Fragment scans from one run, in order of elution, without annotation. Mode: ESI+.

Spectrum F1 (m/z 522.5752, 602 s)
520.5648 552
520.5275 409
519.8488 428
473.8518 390
452.3756 790
388.8499 885
355.4165 447
320.8661 790
287.0325 523
271.3218 457
270.3163 999
270.2732 723
185.1134 419
158.9627 400

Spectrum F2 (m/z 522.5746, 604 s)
520.5759 526
483.3523 428
457.0930 428
452.3719 696
388.8587 848
322.8665 419
320.8641 839
270.3160 999
252.8867 419
242.2557 410
227.9900 437
226.9513 580
184.8878 464
135.0530 491

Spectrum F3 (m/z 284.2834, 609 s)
282.2725 577
273.2193 746
269.1944 774
261.8966 689
247.2437 619
243.8909 802
219.9895 591
197.2226 633
195.7802 999
157.1229 661
112.1136 619
111.0834 816
97.1064 718
88.0286 647

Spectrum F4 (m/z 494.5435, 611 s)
492.5498 758
492.3155 323
480.4818 253
453.7942 259
431.4598 294
403.8457 282
381.2919 253
378.8707 264
362.9214 405
359.2200 247
352.7911 253
339.1464 294
242.9284 288
226.9531 999

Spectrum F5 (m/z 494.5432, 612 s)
492.5541 397
491.8521 148
469.2491 161
430.8979 309
338.3882 188
301.3279 145
288.9239 299
261.1378 148
226.9521 999
219.1992 182
163.1142 212
158.9620 340
136.0565 182
111.1171 141

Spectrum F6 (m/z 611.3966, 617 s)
609.0781 933
607.8949 500
582.4055 622
565.8295 489
472.9089 999
399.1997 489
346.7982 489
339.1575 489
320.8965 466
320.8632 566
294.9417 599
251.1838 455
226.9584 888
200.9553 489

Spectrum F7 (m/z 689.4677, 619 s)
686.6439 599
686.5355 485
668.5046 485
658.4004 476
634.4391 495
577.3791 999
465.7290 428
465.2379 609
420.8828 599
418.1489 514
362.9197 666
243.1922 561
226.9504 999
184.8942 504

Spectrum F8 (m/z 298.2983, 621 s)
296.2950 165
275.1938 224
257.0150 189
251.1019 157
218.8812 169
185.8915 146
184.8911 999
182.8914 153
115.9585 165
107.9758 153

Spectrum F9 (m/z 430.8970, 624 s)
428.3095 104
371.8444 77
371.1807 67
336.8588 76
320.8639 136
318.8704 68
311.2819 65
264.1207 67
227.9570 107
226.9525 999
223.2334 80
188.0928 80
158.9632 248
129.1106 89

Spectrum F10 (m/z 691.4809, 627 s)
689.4926 999
601.2529 147
579.3856 435
577.4341 138
577.3672 301
554.7621 202
521.2783 134
449.2669 198
389.2566 134
305.1743 250
264.2728 192
226.9496 195
137.0633 141
129.1287 147

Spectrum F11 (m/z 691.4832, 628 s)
689.4974 999
688.0027 191
579.3899 485
578.3615 248
578.3194 181
577.3728 227
558.0391 174
472.9201 181
468.2744 216
353.1196 259
276.9855 184
226.9503 269
173.0732 188
158.9654 344

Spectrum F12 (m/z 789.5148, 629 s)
787.5763 407
786.5802 821
729.5198 827
679.4248 337
677.4198 605
617.4078 732
603.3778 337
479.1122 356
421.2552 547
279.0845 535
235.0951 509
226.9497 999
207.1055 375
128.0657 382

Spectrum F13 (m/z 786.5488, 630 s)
729.5259 553
677.4249 307
673.4600 283
655.1451 251
430.9092 311
382.2285 246
279.0860 381
249.8036 228
249.1076 270
242.8443 223
237.1342 246
235.0963 386
226.9502 999
207.0977 339

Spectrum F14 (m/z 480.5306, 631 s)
478.5550 867
478.5202 735
478.2329 999
436.9919 772
430.3728 923
366.8990 961
344.8732 772
328.1420 829
286.9074 886
279.2660 791
270.3089 867
253.8845 754
160.0074 735
158.9669 735

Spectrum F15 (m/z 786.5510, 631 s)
784.5635 301
729.5269 335
677.4248 912
674.4726 373
673.4376 281
565.3047 403
515.1170 315
450.9182 296
362.9259 369
279.0867 999
252.8866 281
243.9366 281
235.0943 388
226.9537 495

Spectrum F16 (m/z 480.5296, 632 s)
478.4569 493
476.3765 740
472.2024 531
451.1974 493
442.3104 518
441.3089 999
299.1929 728
277.1548 469
263.1226 518
256.3069 691
243.9392 456
226.9553 666
186.1845 580
159.8037 568

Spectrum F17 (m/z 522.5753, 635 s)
520.5716 335
500.3310 390
481.2925 342
432.3853 349
388.8560 602
385.1778 335
346.7953 404
320.8677 999
317.9150 356
271.3222 356
270.3114 978
252.8799 568
184.8908 787
141.1688 411

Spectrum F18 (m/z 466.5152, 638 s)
463.2743 330
463.0094 305
450.7197 503
430.9015 330
427.3434 355
425.8923 314
409.7825 347
400.8154 363
397.3127 347
244.2577 305
242.2927 330
226.9543 999
158.9605 405
128.9502 388

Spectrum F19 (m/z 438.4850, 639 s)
399.1633 789
381.8590 703
379.8470 567
372.1632 641
371.1656 752
368.2916 530
361.2027 506
321.8665 616
302.8598 518
270.3153 851
242.9219 567
242.2811 999
158.9643 641
133.9841 542

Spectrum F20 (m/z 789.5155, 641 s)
786.5812 757
730.5307 512
729.5248 980
677.4238 703
618.4133 468
617.3979 622
505.2783 361
297.0955 319
280.0886 395
279.0868 999
261.0757 368
235.0991 302
226.9519 506
207.1016 327

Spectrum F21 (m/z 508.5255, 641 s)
505.4237 950
452.8048 753
439.1394 982
371.1542 786
340.1765 737
326.3452 753
306.8955 999
286.3041 753
272.9032 753
268.3000 720
226.9561 720
186.8883 753
182.8912 753
60.9202 900

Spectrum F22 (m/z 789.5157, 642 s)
787.5845 353
786.5862 556
730.5324 353
729.5286 565
677.4239 333
618.4058 332
617.3995 312
505.2791 404
297.0952 354
279.0872 999
235.0960 360
226.9512 422
207.1035 339
189.0915 239

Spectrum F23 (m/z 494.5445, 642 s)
492.5517 303
471.5014 219
433.1888 205
430.9301 187
419.7940 205
362.9240 369
358.1715 215
294.9423 229
283.2545 201
270.3154 191
242.2850 182
239.0905 205
226.9553 999
158.9621 187

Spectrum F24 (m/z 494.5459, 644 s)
492.5509 185
492.5046 117
491.2643 127
471.7998 150
458.3613 137
447.7748 114
425.1384 127
362.9272 193
294.9389 248
284.3375 114
261.1084 122
226.9529 999
158.9640 195
136.1166 127

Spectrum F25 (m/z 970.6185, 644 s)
911.6517 246
910.6358 188
838.8547 291
836.8816 168
799.4983 171
419.1826 179
418.1797 277
400.1750 308
372.1842 263
362.9234 305
354.1766 227
294.9478 269
226.9526 999
176.0023 168

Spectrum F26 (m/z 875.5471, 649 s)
873.6299 514
872.6193 772
816.5679 208
566.9026 208
362.9233 446
324.1105 308
323.1157 391
306.1035 203
305.1000 417
294.9363 238
287.0901 197
259.0955 396
231.1022 355
226.9529 999

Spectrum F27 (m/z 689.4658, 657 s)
687.4470 281
686.6431 598
686.4433 269
579.3835 919
578.3732 361
577.3710 999
533.3799 241
467.2574 309
465.2442 357
447.2377 245
353.1212 522
226.9541 421
216.9223 345
174.0671 241

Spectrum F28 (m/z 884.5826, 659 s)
825.6036 999
824.5975 657
774.4911 529
773.4948 606
744.8670 572
713.4830 546
712.4673 768
591.2486 683
480.5421 563
375.1650 563
362.9181 581
302.1729 734
282.1502 563
226.9504 828

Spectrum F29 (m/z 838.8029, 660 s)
832.4197 105
703.8903 175
702.8557 265
634.8792 232
566.8851 460
551.5978 105
501.7302 125
498.8969 217
430.9099 221
384.9805 123
362.9214 193
294.9663 105
226.9507 999
204.9181 120

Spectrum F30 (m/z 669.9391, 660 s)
666.9778 250
640.9740 250
498.8977 372
488.8279 211
431.9098 255
430.9124 641
362.9275 504
312.3084 255
284.2672 220
283.2606 225
227.9519 225
226.9530 999
163.1190 240
158.9668 211

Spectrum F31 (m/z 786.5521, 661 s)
784.5600 243
730.5318 295
729.5273 498
677.4198 205
674.4590 161
617.4064 370
297.0970 183
280.0869 249
279.0869 999
261.0747 355
251.0920 255
233.0814 153
226.9506 209
207.1025 204

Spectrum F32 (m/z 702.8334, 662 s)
700.6553 179
700.5200 142
700.4761 140
698.9810 147
669.4648 179
566.8929 251
498.9030 422
430.9150 999
362.9268 421
332.1491 210
304.1506 151
294.9400 331
226.9523 783
158.9659 379

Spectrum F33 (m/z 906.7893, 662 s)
903.5883 127
844.5695 90
771.8702 91
770.8464 130
634.8751 94
575.2739 121
498.9078 141
430.9110 203
374.1898 96
374.1591 124
362.9259 162
356.1522 96
294.9427 96
226.9514 999

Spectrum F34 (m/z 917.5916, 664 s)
914.8388 712
914.6729 601
887.5290 500
859.5999 481
805.5085 629
796.7451 546
786.5690 527
745.4968 546
565.2570 536
447.8938 546
438.4917 472
362.9300 999
352.8998 509
226.9522 925

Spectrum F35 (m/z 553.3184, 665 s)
551.5456 47
550.6201 109
509.5496 88
508.5414 93
499.2825 94
498.2807 324
497.2802 999
441.2141 110
425.8845 46
385.1504 47
369.2132 50
309.1226 47
226.8466 61
109.9682 46

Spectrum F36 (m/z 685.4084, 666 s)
683.4351 243
577.3719 615
565.3513 225
533.3697 451
522.2839 217
521.3044 305
465.2449 999
447.9146 252
313.1783 199
295.8699 221
239.0509 203
227.9540 199
226.9521 376
213.0694 199

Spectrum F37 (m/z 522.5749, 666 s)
520.3844 338
519.3120 597
511.2664 331
494.3572 367
388.8533 999
352.8879 367
337.3633 381
330.8424 582
320.8647 503
271.3242 331
270.3179 582
252.9055 359
216.9254 582
184.8882 503

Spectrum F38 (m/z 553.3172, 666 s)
550.6238 81
509.5455 73
508.5439 163
498.2806 307
497.2768 999
495.6036 52
474.2412 59
442.2273 68
441.2166 128
317.1386 60
284.1429 50
283.3216 57
228.1461 52
226.9512 51

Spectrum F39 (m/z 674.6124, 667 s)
559.9309 391
518.4016 408
452.2927 417
422.1708 400
406.2652 391
332.9182 382
276.1185 382
241.9581 434
226.9483 825
197.0604 391
172.9947 478
158.9618 460
146.1152 999
140.1422 382

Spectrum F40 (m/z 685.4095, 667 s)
641.1758 390
599.5220 370
578.3713 561
577.3674 999
532.5215 376
465.2390 657
430.9137 500
425.2516 540
362.9334 650
252.8818 486
240.0623 370
226.9479 452
218.9250 404
158.9639 821

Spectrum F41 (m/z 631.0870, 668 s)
598.3425 83
570.1728 79
566.9001 138
530.5233 104
521.3051 86
498.8889 128
463.1885 83
430.9147 264
388.2635 104
362.9246 358
346.8862 77
226.9500 999
158.9651 397
156.9829 81

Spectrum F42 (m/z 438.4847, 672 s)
436.4897 763
436.4485 599
419.3861 999
371.1999 654
371.1698 854
300.9852 745
243.2910 799
242.2880 727
242.2676 654
219.1044 818
158.9642 690
107.9548 836

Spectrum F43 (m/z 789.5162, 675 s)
730.5319 206
729.5246 303
678.4257 94
677.4249 146
617.4016 189
505.2803 132
297.0985 452
280.0891 176
279.0873 999
261.0771 182
251.0917 207
235.0974 111
233.0820 475
215.0755 93

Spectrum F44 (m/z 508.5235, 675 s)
507.0063 482
505.7836 539
504.3210 505
466.5377 482
465.8587 471
464.9699 448
458.6826 517
443.0007 448
373.6711 459
340.1558 586
285.3022 574
256.2635 999
193.1191 597
174.1490 505

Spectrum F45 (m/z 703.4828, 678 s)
647.4471 54
593.3968 124
592.3915 358
591.3854 999
566.8885 73
498.9001 259
480.2634 126
479.2610 433
461.2489 75
430.9156 400
367.1418 73
362.9265 239
226.9517 451
158.9645 229

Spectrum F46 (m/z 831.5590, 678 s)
721.4734 259
720.4631 344
719.4731 361
624.7238 195
514.9102 191
488.8995 200
424.9202 221
362.9077 255
306.1808 195
284.8250 179
234.9027 195
226.9529 999
226.8681 191
146.1186 221

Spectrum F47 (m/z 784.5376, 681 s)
729.5270 423
677.4230 328
515.8929 211
388.8370 264
353.1638 273
297.0977 220
279.0877 999
251.0945 379
243.9397 259
233.0821 557
226.9507 209
215.0683 206
205.0841 384
158.9619 287

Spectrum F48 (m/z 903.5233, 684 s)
770.8471 118
703.5085 279
634.8727 112
631.2552 176
606.2754 140
581.2206 177
555.2341 130
537.2218 239
430.9103 194
362.9254 233
294.9406 135
226.9514 999
158.9642 119
145.0067 96

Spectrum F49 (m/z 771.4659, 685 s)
705.5257 193
704.5142 568
703.6293 55
703.5118 999
702.8612 66
635.8895 57
591.3937 115
566.8832 87
498.9017 276
479.2645 45
430.9133 309
362.9265 131
226.9536 270
158.9644 138

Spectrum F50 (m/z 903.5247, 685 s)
886.5548 143
770.8517 204
704.5217 169
703.5107 495
634.8756 171
581.2089 149
566.8881 133
555.2398 183
537.2228 194
492.2528 224
430.9142 226
362.9207 200
226.9519 999
158.9663 237

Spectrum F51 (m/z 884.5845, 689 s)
869.5567 124
610.2747 105
609.2678 542
608.2627 242
593.2651 88
592.2643 221
591.2598 999
560.2329 89
559.2308 146
549.2473 229
548.2393 99
531.2376 250
374.1601 87
226.9533 139

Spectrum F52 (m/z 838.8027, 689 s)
835.7321 125
729.5355 104
705.5110 127
704.5147 246
703.5096 512
702.8542 260
700.7112 104
634.8737 270
567.8923 135
566.8885 248
430.9152 207
362.9264 250
226.9518 999
219.0991 123

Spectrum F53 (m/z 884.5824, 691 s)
869.5497 125
824.5992 127
610.2718 232
609.2677 570
608.2622 237
592.2643 407
591.2590 999
590.2458 118
560.2288 108
559.2340 190
549.2496 230
532.2442 119
531.2355 318
374.1569 148

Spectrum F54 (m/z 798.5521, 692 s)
796.5471 184
794.5695 141
743.5130 154
688.4621 165
687.4647 405
686.4572 999
598.8360 150
574.3387 416
498.9051 314
462.2063 141
430.9154 212
362.9236 167
226.9530 538
158.9712 147

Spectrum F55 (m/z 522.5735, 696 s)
520.5782 346
520.3183 393
520.2521 393
481.5192 646
480.5109 999
453.1693 460
438.0201 360
294.9391 360
270.3162 479
226.9547 539
216.9183 652
193.1517 380
184.8939 553
133.0872 380

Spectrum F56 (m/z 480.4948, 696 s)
474.2196 151
464.5051 141
455.7192 148
439.2789 198
400.9229 145
326.3454 172
324.3315 141
294.9698 145
256.2632 999
228.2303 151
226.9812 158
166.0861 155
158.1498 134
116.1062 134

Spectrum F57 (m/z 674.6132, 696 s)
672.4824 763
671.4556 781
661.6669 835
640.9390 926
640.4402 999
587.3383 817
585.5598 854
515.8824 817
495.3490 926
447.9224 835
430.9220 963
366.8989 763
362.9296 872
243.9435 799

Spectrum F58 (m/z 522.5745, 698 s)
520.8521 365
519.5601 386
519.5191 357
519.3497 394
483.1992 459
481.5175 365
480.5135 999
430.9102 357
388.8439 481
368.9608 365
271.3176 547
270.3158 831
226.9574 511
216.8892 379

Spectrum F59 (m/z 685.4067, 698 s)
683.4155 508
682.7374 430
682.5118 377
673.6294 438
544.3819 386
502.8640 552
400.2462 386
321.9562 394
256.2560 386
255.2375 465
226.9498 999
184.8915 394
182.0581 473
165.1003 377

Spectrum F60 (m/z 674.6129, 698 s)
672.5099 646
672.4202 434
635.0280 414
506.0288 454
404.9184 475
402.9783 434
351.0512 434
336.9252 444
314.3275 424
298.9177 404
270.1161 565
228.9588 464
226.9521 999
158.9645 535

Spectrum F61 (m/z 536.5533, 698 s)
534.5754 505
533.8364 550
493.5498 516
404.9224 494
376.8860 527
357.0355 505
325.3255 617
302.9850 561
301.1447 595
284.8281 628
284.2929 999
271.8953 572
267.2974 572
262.8613 505

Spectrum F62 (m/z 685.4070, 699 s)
664.4432 337
656.8951 337
626.6851 344
619.5210 388
616.5613 585
488.8069 318
475.2699 350
431.9114 318
385.8175 324
366.9529 312
351.1559 337
226.9538 999
158.9621 522
101.0966 318

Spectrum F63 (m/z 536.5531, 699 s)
534.5558 654
533.8238 415
492.5455 513
489.8047 672
451.7773 398
352.3503 522
336.9364 495
320.7968 433
307.1915 389
284.2930 999
268.9433 398
254.2846 398
126.1363 424
97.0692 619

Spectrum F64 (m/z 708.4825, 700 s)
706.5164 251
705.5152 752
704.5146 999
664.4542 330
663.4540 529
608.3865 143
592.3854 204
552.3322 312
551.3254 693
496.2637 200
495.2642 918
439.1985 197
367.1349 149
226.9556 152

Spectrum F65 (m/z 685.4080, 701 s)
685.4368 999

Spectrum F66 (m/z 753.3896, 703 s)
749.5051 50
717.4261 33
711.3647 43
688.4527 69
687.4404 108
686.4385 480
685.4330 999
685.0250 37
573.5057 33
422.8587 41
310.3458 36
231.0596 33
226.9496 58
94.0612 35

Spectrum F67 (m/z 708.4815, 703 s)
705.5139 71
704.5103 75
665.4586 69
664.4568 460
663.4520 999
608.3965 100
607.3894 155
552.3342 108
551.3278 372
496.2691 250
495.2669 834
440.2053 71
439.2022 130
383.1432 52

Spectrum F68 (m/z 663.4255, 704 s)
661.4552 101
608.3976 226
607.3926 427
551.3216 209
497.2751 82
496.2690 320
495.2651 999
440.2079 254
439.2003 678
383.1400 321
363.9245 87
362.9278 82
307.1088 87
226.9508 125

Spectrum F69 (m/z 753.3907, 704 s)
722.6660 27
704.4648 38
688.4346 33
687.4401 145
686.4384 416
685.4348 999
616.5576 39
598.3349 29
430.9159 38
379.9221 27
362.9229 38
294.9382 25
226.9538 51
94.0691 34

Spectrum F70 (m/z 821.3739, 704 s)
802.2097 50
688.4443 37
687.4435 165
686.4365 268
685.4363 999
329.2398 38
226.9525 121
165.1567 46
163.1267 34
161.1069 42
160.1387 41
156.1417 37
154.1585 36
90.9754 35

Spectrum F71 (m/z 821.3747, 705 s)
819.5994 81
687.4418 61
686.4384 500
685.6819 59
685.4354 999
381.0117 61
362.9238 85
327.8825 66
226.9515 271
174.9452 58
162.1205 62
161.1069 126
160.0912 58
158.9656 94

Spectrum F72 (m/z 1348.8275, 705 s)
908.5034 50
864.7470 63
782.7332 55
702.4078 48
694.9218 54
687.4376 353
686.4392 628
685.6859 59
685.4341 999
498.9054 98
470.3141 48
385.0940 60
242.9220 50
226.9545 116

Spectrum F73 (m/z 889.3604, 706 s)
887.6453 156
887.5652 229
886.6415 183
885.6202 142
685.4486 161
608.2736 207
592.2577 119
591.2567 215
559.2454 117
549.2487 127
362.9320 152
226.9518 999
225.1388 232
158.9662 201

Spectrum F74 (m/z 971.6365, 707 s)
906.6077 160
838.8323 471
770.8575 141
702.8605 276
566.8774 154
498.9023 129
430.9130 295
418.1841 154
400.1816 137
362.9272 617
354.1615 160
309.1313 237
305.1738 172
226.9509 999

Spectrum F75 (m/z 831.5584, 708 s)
721.4717 218
720.4700 166
719.4689 310
701.4510 218
685.4345 108
607.3434 233
590.3352 115
589.3422 115
430.9152 150
420.8427 110
359.8913 115
226.9513 999
158.9655 144
146.1160 138

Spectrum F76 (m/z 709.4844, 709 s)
706.5258 145
705.5211 230
665.4615 171
664.4536 569
663.4510 936
608.3945 164
607.3918 212
552.3289 335
551.3288 731
497.2641 95
496.2667 413
495.2643 999
439.1990 127
383.1427 113

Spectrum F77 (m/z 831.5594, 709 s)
829.6024 390
720.4725 560
719.4611 999
702.4572 560
701.4471 765
589.3377 673
430.9144 510
371.2308 354
362.9263 538
234.8992 383
226.9542 992
218.9207 432
194.1293 354
175.1347 383

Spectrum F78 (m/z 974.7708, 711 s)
972.6943 216
971.6788 210
970.6339 153
838.8333 224
770.9023 176
770.8434 147
702.8686 258
634.8840 216
566.8829 157
430.9140 287
362.9270 325
309.1301 233
294.9436 170
226.9528 999

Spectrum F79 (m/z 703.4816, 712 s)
701.4050 129
663.4520 306
592.3923 374
591.3876 389
566.8845 166
551.3271 199
498.8994 352
495.2627 292
480.2580 132
479.2650 266
430.9138 999
362.9248 294
226.9529 943
158.9630 237

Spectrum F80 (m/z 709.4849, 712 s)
706.5019 120
705.5171 218
665.4568 146
664.4579 309
663.4521 841
608.3964 192
607.3864 184
552.3313 385
551.3297 999
496.2682 609
495.2666 853
440.2078 163
439.2038 364
383.1436 123

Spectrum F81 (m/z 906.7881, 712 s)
904.6240 180
903.7180 146
903.6151 345
902.6234 156
702.8676 192
634.8760 438
606.2769 124
566.8969 172
537.2307 124
498.9057 153
430.9074 118
362.9282 170
294.9383 213
226.9528 999

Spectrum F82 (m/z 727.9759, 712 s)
688.4450 26
687.4421 131
686.4388 498
685.4365 999

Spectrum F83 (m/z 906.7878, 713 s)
904.6115 363
903.6192 553
838.8559 162
770.8489 236
702.8680 270
634.8733 329
566.8884 262
555.2429 191
498.9087 165
430.9121 277
362.9262 427
249.1153 155
226.9522 999
158.9656 251

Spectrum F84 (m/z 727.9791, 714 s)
688.4440 32
687.4396 133
686.4374 570
685.4346 999

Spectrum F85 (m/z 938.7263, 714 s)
936.8622 122
711.4193 108
702.8550 141
685.4184 112
634.8788 141
566.8867 175
498.9051 112
430.9107 213
430.2571 108
362.9242 361
277.1526 116
273.1434 116
226.9508 999
158.9668 141

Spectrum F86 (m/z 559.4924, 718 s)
557.5305 700
556.8656 453
556.5476 402
556.3585 463
539.4156 422
474.0602 494
447.8517 402
364.9389 391
362.9152 402
354.8841 433
246.1873 402
226.9530 999
172.9793 484
158.9654 845

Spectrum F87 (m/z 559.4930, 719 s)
557.5021 858
556.3525 444
555.8644 555
524.8515 424
457.4286 394
456.3268 464
422.9930 485
362.9143 485
353.0522 424
346.3974 414
272.7816 444
226.9504 999
158.9713 474
66.9354 434

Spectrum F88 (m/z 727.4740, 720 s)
688.4455 22
687.4391 111
686.4368 442
685.4347 999
226.9519 28

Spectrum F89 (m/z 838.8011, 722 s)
703.8766 74
702.8640 171
634.8736 233
566.8914 236
498.8990 64
485.2884 71
431.9138 63
430.9102 274
362.9266 142
294.9382 190
294.8950 62
227.0054 63
226.9520 999
158.9650 287

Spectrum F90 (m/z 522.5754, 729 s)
520.5805 999
520.5432 362
520.5342 258
492.5497 316
461.2642 270
438.8541 310
356.0697 310
352.8958 304
348.3418 276
282.3178 511
271.3213 253
226.9518 385
218.8575 299
197.2087 258

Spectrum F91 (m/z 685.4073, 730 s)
683.7484 516
683.6895 450
682.6963 508
640.7365 401
566.8935 606
548.5910 426
512.8465 418
498.9116 467
463.2099 360
362.9229 532
344.3627 352
226.9501 999
216.9192 418
158.9663 647

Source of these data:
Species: Cyanobacteria
Instrument: maXis
Preparation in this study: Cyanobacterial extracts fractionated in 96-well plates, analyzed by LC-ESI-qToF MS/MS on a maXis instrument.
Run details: method: LC-ESI-qToF MS/MS, maXis
Dataset: Cyanobacteria
